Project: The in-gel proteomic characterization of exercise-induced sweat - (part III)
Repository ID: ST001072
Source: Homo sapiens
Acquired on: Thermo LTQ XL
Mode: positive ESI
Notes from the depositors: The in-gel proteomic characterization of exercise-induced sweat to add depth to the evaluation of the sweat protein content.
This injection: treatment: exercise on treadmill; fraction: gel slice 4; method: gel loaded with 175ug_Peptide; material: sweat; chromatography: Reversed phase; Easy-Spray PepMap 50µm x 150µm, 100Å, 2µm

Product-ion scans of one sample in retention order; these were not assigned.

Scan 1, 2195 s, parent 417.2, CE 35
161.1: 9%
232.1: 8%
303.2: 6%
322.9: 9%
329.1: 8%
373.0: 12%
374.1: 6%
381.1: 8%
382.2: 10%
390.0: 6%
397.0: 6%
398.9: 100%
400.2: 89%
417.1: 8%

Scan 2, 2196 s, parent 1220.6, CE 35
663.5: 7%
665.5: 6%
687.3: 12%
969.5: 7%
985.5: 12%
1057.2: 13%
1146.2: 10%
1155.9: 8%
1171.6: 7%
1184.4: 16%
1190.6: 6%
1202.0: 40%
1202.7: 100%
1203.6: 17%

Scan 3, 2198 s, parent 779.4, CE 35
437.3: 12%
480.3: 28%
534.3: 16%
551.3: 38%
646.4: 10%
647.3: 14%
648.4: 9%
664.4: 45%
666.3: 44%
734.5: 15%
744.5: 21%
751.4: 40%
761.4: 87%
762.3: 100%

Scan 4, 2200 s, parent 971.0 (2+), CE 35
839.9: 35%
848.4: 45%
849.0: 28%
878.4: 62%
891.1: 22%
895.9: 21%
896.7: 61%
905.2: 100%
950.4: 28%
954.2: 26%
991.6: 28%
1063.5: 32%
1120.7: 58%
1548.7: 21%

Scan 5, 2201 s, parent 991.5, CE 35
664.4: 9%
777.3: 7%
805.4: 8%
860.5: 18%
876.5: 8%
877.8: 8%
878.6: 64%
892.5: 19%
946.6: 13%
956.6: 10%
963.6: 46%
972.4: 7%
973.5: 100%
974.5: 87%

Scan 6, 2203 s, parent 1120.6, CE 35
860.4: 15%
878.5: 34%
906.4: 12%
989.3: 24%
991.5: 27%
1007.5: 98%
1021.4: 23%
1075.1: 17%
1084.5: 11%
1085.5: 22%
1092.4: 67%
1102.0: 31%
1102.6: 91%
1103.6: 100%

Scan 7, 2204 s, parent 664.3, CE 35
403.2: 7%
478.2: 7%
516.2: 6%
517.3: 8%
551.3: 24%
618.1: 7%
619.3: 16%
620.1: 8%
628.1: 11%
629.3: 16%
636.4: 48%
645.5: 14%
646.3: 84%
647.3: 100%

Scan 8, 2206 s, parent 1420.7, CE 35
878.4: 9%
991.4: 9%
1120.7: 11%
1290.6: 13%
1291.7: 19%
1307.8: 26%
1321.6: 12%
1375.6: 10%
1384.9: 13%
1385.7: 15%
1392.6: 29%
1401.9: 9%
1402.7: 61%
1403.6: 100%

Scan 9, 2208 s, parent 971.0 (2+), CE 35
839.8: 47%
848.4: 80%
878.5: 69%
890.9: 24%
896.2: 87%
904.9: 100%
950.4: 32%
953.6: 39%
991.5: 31%
1063.5: 45%
1120.5: 79%
1291.6: 23%
1420.8: 23%
1548.7: 30%

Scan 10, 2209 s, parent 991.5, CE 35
664.2: 12%
805.6: 11%
860.4: 23%
876.7: 16%
878.0: 19%
878.6: 65%
892.4: 21%
946.6: 16%
956.4: 18%
963.1: 12%
963.7: 53%
972.9: 44%
973.6: 100%
974.6: 83%

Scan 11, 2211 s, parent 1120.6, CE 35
551.4: 12%
860.5: 12%
878.5: 28%
989.5: 18%
990.6: 16%
991.7: 21%
1007.5: 100%
1021.6: 23%
1075.5: 21%
1084.7: 18%
1092.5: 64%
1101.8: 39%
1102.7: 96%
1103.6: 74%

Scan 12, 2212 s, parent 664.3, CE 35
404.2: 8%
478.3: 8%
517.3: 8%
551.2: 25%
571.1: 7%
618.6: 6%
619.4: 13%
620.2: 9%
628.1: 17%
629.2: 13%
636.4: 40%
645.3: 14%
646.3: 100%
647.4: 89%

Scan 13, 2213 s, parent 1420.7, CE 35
878.6: 10%
1120.6: 8%
1178.6: 11%
1274.6: 10%
1291.6: 21%
1304.6: 9%
1307.5: 36%
1321.7: 26%
1376.6: 16%
1385.9: 19%
1392.5: 36%
1401.8: 11%
1402.7: 87%
1403.7: 100%

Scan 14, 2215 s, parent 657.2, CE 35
274.0: 11%
366.1: 43%
542.9: 11%
563.1: 13%
564.1: 9%
611.1: 10%
612.5: 10%
613.2: 12%
621.1: 20%
637.1: 14%
638.3: 27%
639.0: 100%
640.1: 15%
656.8: 14%

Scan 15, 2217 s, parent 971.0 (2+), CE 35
840.2: 40%
848.6: 78%
878.4: 62%
879.6: 21%
895.9: 22%
896.6: 61%
905.2: 100%
950.3: 31%
954.2: 37%
991.5: 29%
1063.5: 35%
1120.6: 57%
1121.6: 23%
1548.7: 21%

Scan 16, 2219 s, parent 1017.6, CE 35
668.5: 14%
744.3: 21%
826.3: 14%
929.4: 14%
958.8: 14%
965.9: 14%
973.8: 22%
981.1: 24%
982.5: 24%
987.7: 17%
990.6: 14%
999.0: 100%
999.8: 87%
1000.7: 57%

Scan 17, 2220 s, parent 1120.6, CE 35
551.4: 12%
878.4: 27%
989.6: 12%
991.6: 17%
1005.6: 14%
1007.0: 15%
1007.7: 34%
1021.7: 23%
1075.5: 14%
1084.7: 12%
1092.7: 43%
1101.5: 23%
1102.6: 100%
1103.6: 66%

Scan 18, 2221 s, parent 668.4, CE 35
234.2: 20%
304.1: 25%
321.9: 13%
391.0: 13%
404.3: 30%
407.2: 33%
435.2: 13%
504.3: 20%
522.2: 17%
589.4: 13%
615.3: 11%
632.3: 27%
649.5: 11%
650.4: 100%

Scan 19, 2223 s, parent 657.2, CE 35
366.2: 19%
520.8: 15%
537.2: 19%
562.9: 21%
612.8: 24%
621.0: 26%
628.8: 15%
637.0: 18%
638.3: 66%
639.1: 100%
640.0: 22%
641.3: 14%
647.5: 16%
648.4: 14%

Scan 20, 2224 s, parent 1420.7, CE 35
1120.6: 18%
1291.4: 20%
1307.6: 16%
1357.5: 22%
1358.4: 16%
1374.7: 14%
1375.7: 31%
1376.9: 23%
1384.7: 16%
1385.7: 26%
1392.5: 25%
1401.7: 42%
1402.7: 100%
1403.7: 99%

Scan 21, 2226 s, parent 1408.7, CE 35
668.5: 43%
723.5: 16%
781.4: 20%
863.3: 20%
1026.4: 20%
1044.4: 27%
1045.6: 14%
1139.5: 15%
1157.5: 29%
1226.5: 14%
1244.5: 26%
1364.6: 20%
1372.6: 19%
1390.7: 100%

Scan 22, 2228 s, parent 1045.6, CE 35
404.2: 21%
505.4: 36%
663.3: 23%
668.4: 61%
681.4: 41%
750.4: 23%
776.6: 22%
781.3: 33%
794.3: 71%
881.4: 35%
1001.6: 45%
1009.5: 24%
1026.9: 41%
1027.6: 100%

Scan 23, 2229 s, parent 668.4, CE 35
234.1: 20%
304.1: 26%
322.0: 12%
373.1: 13%
404.2: 29%
407.2: 28%
435.1: 14%
504.2: 24%
522.2: 19%
615.4: 12%
632.2: 33%
633.5: 12%
649.8: 34%
650.5: 100%

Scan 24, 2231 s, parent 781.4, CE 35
486.2: 12%
502.5: 10%
505.3: 37%
520.5: 10%
530.4: 15%
548.2: 9%
617.6: 10%
665.4: 10%
667.3: 13%
737.3: 11%
745.4: 25%
752.4: 13%
762.4: 40%
763.4: 100%

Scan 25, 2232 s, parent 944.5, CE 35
404.3: 28%
505.4: 43%
580.3: 27%
598.2: 29%
650.4: 20%
666.4: 21%
668.4: 100%
683.3: 20%
693.4: 61%
711.4: 30%
780.4: 42%
908.5: 19%
925.9: 61%
926.5: 77%

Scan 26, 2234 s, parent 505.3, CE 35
216.2: 23%
234.1: 43%
272.0: 10%
295.9: 8%
341.3: 23%
347.3: 17%
359.2: 30%
411.0: 8%
461.1: 29%
469.1: 33%
485.0: 11%
486.5: 43%
487.2: 100%
488.1: 13%

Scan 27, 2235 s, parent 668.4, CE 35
234.2: 16%
304.1: 13%
373.1: 9%
391.1: 10%
404.2: 20%
407.2: 25%
504.2: 16%
505.3: 9%
522.2: 13%
589.4: 8%
623.9: 9%
632.2: 26%
649.4: 18%
650.3: 100%

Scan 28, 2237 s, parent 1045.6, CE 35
404.3: 20%
505.4: 40%
663.3: 21%
668.4: 36%
681.4: 44%
776.5: 25%
781.6: 21%
794.4: 55%
881.5: 24%
983.4: 16%
1001.4: 38%
1009.5: 26%
1026.6: 37%
1027.5: 100%

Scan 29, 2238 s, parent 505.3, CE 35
216.1: 19%
234.1: 30%
271.9: 7%
341.1: 16%
347.4: 9%
359.1: 19%
404.3: 5%
459.1: 5%
461.1: 25%
469.3: 14%
470.1: 5%
486.2: 13%
487.2: 100%
505.0: 7%

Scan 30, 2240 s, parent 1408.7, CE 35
505.3: 18%
668.4: 47%
863.2: 23%
944.6: 20%
1026.5: 28%
1044.0: 16%
1062.4: 16%
1139.6: 15%
1157.5: 37%
1226.4: 15%
1244.7: 20%
1372.6: 33%
1389.6: 22%
1390.6: 100%

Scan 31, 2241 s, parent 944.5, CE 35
404.3: 17%
487.4: 11%
505.4: 23%
530.3: 11%
580.2: 11%
649.2: 17%
667.7: 17%
668.5: 50%
693.3: 43%
711.5: 17%
780.4: 21%
900.5: 13%
908.3: 25%
926.4: 100%

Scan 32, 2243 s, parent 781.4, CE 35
486.1: 15%
505.4: 21%
552.2: 10%
617.4: 11%
665.4: 11%
666.5: 15%
667.3: 15%
744.5: 12%
745.4: 24%
749.5: 10%
752.4: 17%
762.4: 53%
763.4: 100%
764.4: 14%

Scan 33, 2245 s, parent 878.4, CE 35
551.4: 10%
664.3: 10%
692.5: 7%
761.4: 11%
763.7: 10%
765.3: 51%
779.4: 12%
832.7: 9%
833.5: 12%
842.1: 13%
843.4: 16%
850.4: 45%
860.3: 100%
861.4: 87%

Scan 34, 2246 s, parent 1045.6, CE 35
404.3: 15%
505.3: 23%
663.2: 14%
668.3: 35%
681.5: 27%
750.2: 15%
776.4: 19%
781.4: 16%
794.4: 45%
881.4: 27%
914.5: 14%
1001.5: 35%
1026.7: 37%
1027.6: 100%

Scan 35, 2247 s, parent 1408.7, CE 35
505.4: 12%
560.0: 17%
668.5: 26%
705.1: 13%
781.5: 19%
863.5: 18%
1026.5: 17%
1044.4: 18%
1045.5: 17%
1157.5: 27%
1364.6: 17%
1372.5: 23%
1389.8: 26%
1390.7: 100%

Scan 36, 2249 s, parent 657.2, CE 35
204.1: 18%
274.2: 15%
292.0: 11%
366.1: 49%
537.1: 18%
543.0: 13%
562.9: 22%
612.7: 20%
620.9: 16%
637.0: 18%
638.1: 20%
639.0: 100%
640.1: 20%
647.6: 12%

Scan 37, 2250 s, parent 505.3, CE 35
216.1: 17%
234.1: 32%
341.2: 17%
347.2: 15%
359.2: 15%
410.8: 11%
461.1: 32%
462.0: 7%
469.2: 14%
476.9: 9%
484.8: 8%
486.4: 39%
487.2: 100%
488.1: 14%

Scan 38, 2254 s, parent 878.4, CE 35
551.4: 12%
664.4: 11%
692.5: 11%
761.4: 18%
765.3: 56%
779.5: 11%
832.3: 9%
833.5: 22%
841.9: 12%
843.3: 21%
850.4: 58%
859.6: 31%
860.5: 96%
861.5: 100%

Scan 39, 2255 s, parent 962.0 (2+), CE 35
664.4: 27%
840.0: 74%
848.6: 96%
878.5: 97%
887.7: 29%
896.3: 46%
905.0: 40%
905.7: 35%
932.4: 40%
991.4: 62%
992.5: 29%
1045.4: 72%
1120.6: 100%
1121.7: 36%

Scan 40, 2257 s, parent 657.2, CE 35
204.0: 37%
274.1: 20%
292.1: 17%
366.1: 89%
535.0: 16%
536.8: 25%
543.0: 11%
562.9: 29%
613.1: 14%
621.0: 17%
636.9: 19%
638.8: 100%
639.7: 37%
656.9: 10%

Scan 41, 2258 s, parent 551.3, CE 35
252.2: 14%
437.2: 16%
438.2: 9%
456.9: 8%
505.1: 9%
506.3: 17%
507.2: 17%
515.1: 15%
516.2: 9%
523.1: 29%
531.0: 13%
532.3: 19%
533.2: 100%
534.3: 98%

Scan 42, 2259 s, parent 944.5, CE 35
505.4: 34%
580.2: 21%
598.2: 17%
666.0: 20%
668.5: 52%
693.3: 52%
711.3: 19%
780.4: 36%
829.8: 20%
908.3: 33%
923.6: 24%
925.3: 18%
925.9: 51%
926.6: 100%

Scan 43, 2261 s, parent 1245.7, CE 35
447.1: 20%
505.4: 38%
668.2: 48%
794.3: 26%
819.4: 15%
863.3: 23%
881.4: 22%
976.4: 15%
994.7: 37%
1081.3: 16%
1131.0: 20%
1201.4: 19%
1227.1: 47%
1227.7: 100%

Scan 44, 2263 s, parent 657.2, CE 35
204.1: 43%
274.1: 29%
292.0: 21%
365.6: 16%
366.2: 100%
537.0: 15%
543.0: 9%
562.9: 17%
613.1: 12%
620.8: 15%
628.5: 7%
637.0: 14%
638.9: 71%
640.1: 9%

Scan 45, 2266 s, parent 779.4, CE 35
480.2: 15%
534.1: 15%
551.2: 20%
647.3: 9%
648.3: 8%
664.4: 27%
665.2: 10%
666.4: 27%
734.6: 19%
743.2: 17%
744.4: 16%
751.4: 25%
761.2: 100%
762.4: 58%

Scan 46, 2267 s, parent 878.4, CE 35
551.3: 11%
664.5: 9%
761.4: 16%
764.0: 17%
765.4: 60%
779.4: 14%
832.9: 9%
833.7: 16%
843.6: 11%
850.4: 61%
858.0: 9%
859.8: 24%
860.6: 100%
861.5: 85%

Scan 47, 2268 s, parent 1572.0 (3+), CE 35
657.0: 27%
845.6: 27%
955.3: 33%
1270.7: 54%
1323.3: 32%
1389.4: 30%
1474.6: 32%
1553.8: 100%
1554.6: 26%
1619.7: 33%
1737.8: 45%
1743.9: 53%
1852.2: 38%
1883.2: 53%

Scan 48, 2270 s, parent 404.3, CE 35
129.1: 9%
216.2: 17%
234.2: 37%
359.4: 12%
360.9: 11%
363.0: 11%
368.2: 14%
369.3: 21%
385.3: 33%
386.1: 100%
387.0: 43%
388.1: 8%
389.0: 9%
403.9: 9%

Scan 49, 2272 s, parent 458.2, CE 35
229.0: 19%
230.1: 23%
343.2: 11%
345.0: 100%
395.1: 10%
413.3: 18%
414.1: 12%
415.1: 24%
423.2: 26%
429.4: 9%
430.2: 65%
439.2: 23%
440.1: 72%
441.1: 44%

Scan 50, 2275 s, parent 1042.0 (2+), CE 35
848.5: 36%
878.4: 61%
896.4: 41%
904.9: 34%
953.5: 37%
988.8: 61%
991.5: 60%
997.5: 100%
998.1: 88%
1023.6: 39%
1024.7: 49%
1120.5: 65%
1205.6: 40%
1420.6: 33%

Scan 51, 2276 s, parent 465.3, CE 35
239.1: 5%
352.2: 17%
362.2: 7%
371.1: 6%
380.2: 13%
419.3: 14%
420.5: 5%
421.2: 18%
429.1: 7%
437.2: 47%
445.0: 7%
446.5: 15%
447.2: 100%
448.1: 14%

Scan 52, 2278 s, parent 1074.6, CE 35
617.5: 28%
684.3: 20%
702.5: 22%
798.3: 42%
815.4: 48%
846.3: 74%
911.5: 27%
928.3: 21%
937.7: 25%
959.8: 33%
1046.7: 24%
1055.6: 100%
1056.7: 53%
1057.8: 39%

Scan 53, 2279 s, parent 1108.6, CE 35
627.3: 14%
644.4: 61%
763.3: 15%
823.5: 13%
882.5: 24%
937.5: 19%
994.0: 21%
1063.4: 11%
1071.9: 9%
1073.6: 13%
1080.5: 14%
1089.5: 20%
1090.5: 93%
1091.6: 100%

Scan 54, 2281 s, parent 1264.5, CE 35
726.4: 2%
743.5: 19%
872.5: 3%
968.6: 5%
969.6: 14%
986.5: 100%
1185.6: 3%
1228.9: 3%
1229.7: 2%
1230.5: 3%
1245.5: 3%
1246.5: 23%
1247.6: 24%

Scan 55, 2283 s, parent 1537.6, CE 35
743.4: 16%
952.4: 4%
968.5: 7%
969.5: 20%
986.5: 100%
1101.6: 5%
1264.6: 4%
1500.5: 4%
1501.6: 4%
1502.6: 9%
1507.4: 9%
1508.0: 4%
1519.8: 44%
1520.7: 52%

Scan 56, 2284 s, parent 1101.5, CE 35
596.5: 3%
725.8: 3%
743.3: 26%
968.5: 4%
969.5: 13%
985.9: 6%
986.5: 100%
1059.2: 2%
1065.2: 4%
1066.4: 3%
1079.0: 4%
1082.7: 16%
1083.8: 20%
1084.6: 28%

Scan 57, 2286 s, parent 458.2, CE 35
229.0: 11%
230.1: 11%
232.9: 11%
345.2: 72%
413.1: 20%
414.1: 18%
415.0: 48%
422.1: 12%
423.1: 22%
429.5: 14%
430.2: 55%
439.4: 37%
440.1: 100%
441.1: 45%

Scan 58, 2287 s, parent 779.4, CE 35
480.4: 13%
551.2: 21%
656.7: 11%
664.3: 23%
665.1: 14%
666.2: 27%
685.0: 13%
734.2: 15%
743.0: 14%
751.5: 22%
759.1: 11%
760.1: 15%
761.2: 100%
762.3: 58%

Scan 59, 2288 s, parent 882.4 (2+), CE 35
376.3: 24%
596.2: 67%
743.5: 61%
760.1: 27%
761.1: 40%
769.2: 48%
770.0: 24%
846.8: 24%
864.1: 48%
864.7: 100%
865.5: 57%
1101.5: 44%
1264.5: 64%
1537.6: 28%

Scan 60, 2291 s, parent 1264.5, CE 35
664.2: 4%
726.4: 4%
743.5: 16%
872.5: 4%
969.5: 16%
986.6: 100%
1120.6: 5%
1177.8: 5%
1220.8: 4%
1227.8: 3%
1230.5: 3%
1245.6: 16%
1246.6: 36%
1247.6: 30%
